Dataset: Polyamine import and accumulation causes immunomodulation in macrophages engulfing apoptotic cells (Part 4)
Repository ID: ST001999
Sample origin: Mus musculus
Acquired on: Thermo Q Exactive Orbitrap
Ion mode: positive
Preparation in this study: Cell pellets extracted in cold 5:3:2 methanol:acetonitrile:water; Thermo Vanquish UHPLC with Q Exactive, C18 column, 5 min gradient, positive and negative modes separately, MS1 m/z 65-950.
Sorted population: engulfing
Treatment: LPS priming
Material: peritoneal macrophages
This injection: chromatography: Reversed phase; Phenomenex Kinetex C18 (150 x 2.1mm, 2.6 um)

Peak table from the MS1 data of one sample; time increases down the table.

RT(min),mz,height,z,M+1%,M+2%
3.57,366.372,2.4e4,-,-,-
3.57,148.074,2.2e4,-,-,-
3.57,179.063,2.5e4,-,-,-
3.58,340.356,2.6e4,-,-,-
3.58,230.247,2.2e4,-,-,-
3.58,132.056,8.2e4,-,-,-
3.58,187.097,4.7e4,-,-,-
3.58,205.108,4.1e4,-,-,-
3.58,181.084,3.9e4,-,-,-
3.58,160.087,3.3e4,-,-,-
3.58,189.077,3.3e4,-,-,-
3.58,141.053,3.2e4,-,-,-
3.58,214.108,3.1e4,-,-,-
3.58,111.020,2.5e4,-,-,-
3.58,118.065,2.3e4,-,-,-
3.58,203.092,2.2e4,-,-,-
3.58,164.069,2.1e4,-,-,-
3.59,89.060,2.3e4,-,-,-
3.60,86.037,8.0e4,-,-,-
3.60,385.177,2.1e4,-,-,-
3.61,131.533,2.8e4,-,-,-
3.61,112.051,1.3e6,1,4,-
3.61,123.079,1.2e6,1,9,-
3.61,72.045,1.1e6,-,-,-
3.61,96.056,7.7e5,-,-,-
3.61,84.056,4.7e5,1,7,-
3.61,82.053,3.4e5,-,-,-
3.61,154.061,2.8e5,-,-,-
3.61,100.051,2.4e5,-,-,-
3.61,133.061,1.3e5,-,-,-
3.61,88.040,1.1e5,-,-,-
3.61,84.032,9.1e4,-,-,-
3.61,160.096,8.8e4,-,-,-
3.61,79.030,7.5e4,-,-,-
3.61,99.059,6.6e4,-,-,-
3.61,128.071,6.1e4,-,-,-
3.61,137.095,4.6e4,-,-,-
3.61,116.046,4.0e4,-,-,-
3.61,157.097,3.8e4,-,-,-
3.61,110.035,3.5e4,-,-,-
3.61,104.071,3.4e4,-,-,-
3.61,184.075,2.7e4,-,-,-
3.61,129.029,2.1e4,-,-,-
3.61,203.111,2.1e4,-,-,-
3.62,90.055,5.6e5,-,-,-
3.62,156.077,3.5e5,-,-,-
3.62,112.063,2.9e5,-,-,-
3.62,128.058,2.7e5,-,-,-
3.62,164.101,2.1e5,-,-,-
3.62,116.058,1.6e5,-,-,-
3.62,156.040,1.5e5,-,-,-
3.62,141.079,1.3e5,-,-,-
3.62,172.071,9.4e4,-,-,-
3.62,157.060,7.0e4,-,-,-
3.62,162.090,6.6e4,-,-,-
3.62,211.082,6.4e4,-,-,-
3.62,138.085,4.5e4,-,-,-
3.62,122.059,4.2e4,-,-,-
3.62,184.071,3.9e4,-,-,-
3.62,114.043,3.6e4,-,-,-
3.62,80.038,2.5e4,-,-,-
3.62,195.051,2.1e4,-,-,-
3.62,98.072,1.3e6,-,-,-
3.62,117.066,1.2e6,1,4,-
3.62,74.061,1.1e6,-,-,-
3.62,68.050,1.1e6,1,5,-
3.62,100.040,6.7e5,1,5,-
3.62,75.056,6.6e5,-,-,-
3.62,159.076,5.1e5,-,-,-
3.62,100.060,4.7e5,-,-,-
3.62,118.050,4.4e5,-,-,-
3.62,166.097,4.1e5,-,-,-
3.62,120.056,4.1e5,-,-,-
3.62,101.035,3.7e5,-,-,-
3.62,154.097,3.7e5,-,-,-
3.62,143.081,2.9e5,-,-,-
3.62,84.045,2.5e5,-,-,-
3.62,97.040,2.5e5,-,-,-
3.62,167.092,2.4e5,-,-,-
3.62,103.051,2.2e5,-,-,-
3.62,102.055,2.0e5,-,-,-
3.62,113.035,2.0e5,-,-,-
3.62,163.133,1.6e5,-,-,-
3.62,158.081,1.1e5,-,-,-
3.62,174.090,9.0e4,-,-,-
3.62,134.045,7.8e4,-,-,-
3.62,146.081,7.6e4,-,-,-
3.62,111.079,7.5e4,-,-,-
3.62,99.019,7.0e4,-,-,-
3.62,104.035,7.0e4,-,-,-
3.62,107.071,4.4e4,-,-,-
3.62,67.030,4.4e4,-,-,-
3.62,158.056,4.2e4,-,-,-
3.62,155.092,4.1e4,-,-,-
3.62,172.097,3.1e4,-,-,-
3.62,108.064,3.0e4,-,-,-
3.62,187.126,3.0e4,-,-,-
3.62,86.024,2.7e4,-,-,-
3.62,213.098,2.3e4,-,-,-
3.62,150.085,2.1e4,-,-,-
3.63,197.103,4.8e5,1,8,-
3.63,153.089,2.4e5,-,-,-
3.63,73.053,1.6e5,-,-,-
3.63,144.065,9.8e4,-,-,-
3.63,159.113,8.1e4,-,-,-
3.63,180.090,7.2e4,-,-,-
3.63,139.061,4.4e4,-,-,-
3.63,114.079,3.0e4,-,-,-
3.63,144.102,2.9e4,-,-,-
3.64,145.985,3.0e4,-,-,-
3.64,203.933,2.3e4,-,-,-
3.64,230.247,2.3e4,-,-,-
3.64,703.572,2.2e4,-,-,-
3.65,193.072,6.5e4,-,-,-
3.65,133.063,4.2e4,-,-,-
3.65,164.094,3.3e4,-,-,-
3.65,222.098,2.5e4,-,-,-
3.65,115.050,7.3e5,1,6,-
3.65,121.064,6.7e5,-,-,-
3.65,83.058,6.6e5,-,-,-
3.65,74.048,4.8e5,-,-,-
3.65,111.056,2.7e5,-,-,-
3.65,177.113,2.4e5,-,-,-
3.65,220.119,1.3e5,-,-,-
3.65,83.057,1.2e5,-,-,-
3.65,176.105,1.2e5,-,-,-
3.65,150.090,1.2e5,-,-,-
3.65,116.071,1.1e5,-,-,-
3.65,158.092,1.1e5,-,-,-
3.65,113.067,1.1e5,-,-,-
3.65,99.052,1.0e5,-,-,-
3.65,145.061,8.7e4,-,-,-
3.65,139.070,8.3e4,-,-,-
3.65,130.086,7.9e4,-,-,-
3.65,72.067,4.8e4,-,-,-
3.65,140.089,4.3e4,-,-,-
3.65,113.076,3.9e4,-,-,-
3.65,73.066,3.6e4,-,-,-
3.65,129.030,3.5e4,-,-,-
3.65,99.060,3.3e4,-,-,-
3.65,161.077,2.3e4,-,-,-
3.66,136.087,7.0e5,1,7,-
3.66,152.082,5.5e5,-,-,-
3.66,126.066,3.2e5,-,-,-
3.66,112.087,3.2e5,1,5,-
3.66,126.103,3.0e5,-,-,-
3.66,107.061,2.8e5,-,-,-
3.66,108.056,2.7e5,-,-,-
3.66,134.071,2.4e5,-,-,-
3.66,129.066,2.2e5,-,-,-
3.66,123.067,1.9e5,-,-,-
3.66,175.098,1.8e5,1,9,-
3.66,128.118,1.7e5,-,-,-
3.66,150.066,1.6e5,-,-,-
3.66,136.050,1.5e5,-,-,-
3.66,151.098,1.4e5,-,-,-
3.66,70.066,1.2e5,-,-,-
3.66,149.095,1.1e5,-,-,-
3.66,153.113,9.5e4,-,-,-
3.66,99.092,9.1e4,-,-,-
3.66,147.066,9.1e4,-,-,-
3.66,119.060,9.0e4,-,-,-
3.66,128.082,8.8e4,-,-,-
3.66,193.108,8.6e4,-,-,-
3.66,132.055,8.5e4,-,-,-
3.66,181.072,8.0e4,-,-,-
3.66,102.092,7.7e4,-,-,-
3.66,82.066,6.8e4,-,-,-
3.66,176.093,6.4e4,-,-,-
3.66,188.093,5.5e4,-,-,-
3.66,167.100,4.8e4,-,-,-
3.66,146.071,4.8e4,-,-,-
3.66,207.087,4.7e4,-,-,-
3.66,167.129,4.5e4,-,-,-
3.66,162.066,3.8e4,-,-,-
3.66,168.125,3.2e4,-,-,-
3.66,167.056,3.1e4,-,-,-
3.66,155.069,3.0e4,-,-,-
3.66,110.060,3.0e4,-,-,-
3.66,97.053,2.5e4,-,-,-
3.66,209.103,2.3e4,-,-,-
3.66,182.056,2.1e4,-,-,-
3.67,108.069,6.4e4,-,-,-
3.67,93.045,6.4e4,-,-,-
3.67,142.097,6.3e4,-,-,-
3.67,153.077,6.0e4,-,-,-
3.67,173.082,5.8e4,-,-,-
3.67,125.058,5.1e4,-,-,-
3.67,137.058,5.0e4,-,-,-
3.67,178.108,4.6e4,-,-,-
3.67,133.051,3.6e4,-,-,-
3.67,189.077,3.2e4,-,-,-
3.67,70.041,3.2e4,-,-,-
3.67,75.064,3.0e4,-,-,-
3.67,216.124,2.8e4,-,-,-
3.67,214.108,2.5e4,-,-,-
3.67,168.096,2.4e4,-,-,-
3.68,94.053,4.2e5,1,5,-
3.68,199.180,3.1e4,-,-,-
3.68,103.087,2.9e4,-,-,-
